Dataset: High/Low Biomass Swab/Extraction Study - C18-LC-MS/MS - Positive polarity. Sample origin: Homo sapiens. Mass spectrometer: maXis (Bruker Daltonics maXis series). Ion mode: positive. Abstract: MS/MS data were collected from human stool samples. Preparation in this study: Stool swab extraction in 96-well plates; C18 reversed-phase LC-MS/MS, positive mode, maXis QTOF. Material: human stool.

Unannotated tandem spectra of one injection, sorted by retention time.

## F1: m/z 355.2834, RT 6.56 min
97.101 / 30.6%
123.113 / 12.5%
148.987 / 13.1%
159.962 / 11.6%
172.098 / 16.6%
215.095 / 12.1%
224.155 / 13.6%
227.963 / 13.4%
254.098 / 15.1%
266.257 / 13.6%
296.150 / 12.7%
353.350 / 36.6%
353.430 / 13.1%
355.282 / 100.0%

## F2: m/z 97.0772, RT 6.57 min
77.763 / 11.4%
97.077 / 100.0%

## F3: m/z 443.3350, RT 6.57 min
162.999 / 40.3%
172.098 / 37.3%
217.079 / 62.0%
221.002 / 40.3%
261.140 / 40.3%
275.010 / 44.0%
308.092 / 35.8%
315.103 / 80.6%
375.215 / 36.6%
389.180 / 37.3%
401.198 / 44.0%
441.311 / 54.5%
441.351 / 40.3%
443.336 / 100.0%

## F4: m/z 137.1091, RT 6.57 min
114.011 / 40.3%
137.108 / 100.0%

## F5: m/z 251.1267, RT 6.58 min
107.851 / 69.8%
123.080 / 100.0%
152.120 / 93.7%
172.098 / 84.1%
182.896 / 66.6%
185.016 / 85.7%
207.098 / 76.2%
207.125 / 46.0%
208.033 / 49.2%
208.122 / 58.7%
223.150 / 81.0%
233.128 / 71.4%
251.128 / 74.6%

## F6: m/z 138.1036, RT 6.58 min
80.946 / 9.2%
80.962 / 21.9%
97.074 / 21.5%
109.075 / 16.7%
115.969 / 17.5%
120.059 / 24.3%
120.079 / 18.3%
121.988 / 9.2%
122.063 / 17.9%
138.103 / 100.0%

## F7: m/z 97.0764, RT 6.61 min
97.077 / 100.0%

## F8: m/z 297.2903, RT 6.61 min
87.040 / 55.5%
113.132 / 75.2%
131.107 / 53.5%
152.122 / 61.4%
158.965 / 40.6%
162.998 / 64.4%
173.095 / 44.6%
184.892 / 100.0%
187.098 / 68.3%
250.148 / 44.6%
254.292 / 42.6%
279.189 / 48.5%
281.142 / 38.6%
297.290 / 100.0%

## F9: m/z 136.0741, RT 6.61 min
109.077 / 31.0%
128.958 / 40.5%
136.077 / 100.0%

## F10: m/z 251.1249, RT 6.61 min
149.062 / 18.5%
151.103 / 22.4%
165.122 / 17.4%
180.954 / 20.1%
192.113 / 22.0%
194.077 / 21.6%
205.098 / 22.8%
207.179 / 18.9%
225.087 / 17.4%
228.007 / 20.5%
235.084 / 17.4%
236.149 / 18.5%
249.142 / 19.3%
251.129 / 100.0%

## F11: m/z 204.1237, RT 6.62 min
101.060 / 100.0%
114.877 / 58.5%
121.081 / 80.0%
135.101 / 63.1%
144.106 / 80.0%
145.081 / 76.9%
162.099 / 58.5%
163.085 / 73.9%
178.138 / 35.4%
186.102 / 76.9%
188.105 / 81.6%
190.946 / 41.6%

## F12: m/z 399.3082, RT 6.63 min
90.975 / 12.0%
133.086 / 16.4%
155.058 / 14.7%
162.058 / 13.1%
182.022 / 16.6%
190.905 / 13.6%
191.061 / 13.1%
229.056 / 15.2%
266.081 / 13.4%
304.826 / 12.0%
397.162 / 12.2%
397.238 / 13.8%
397.291 / 12.0%
399.310 / 100.0%
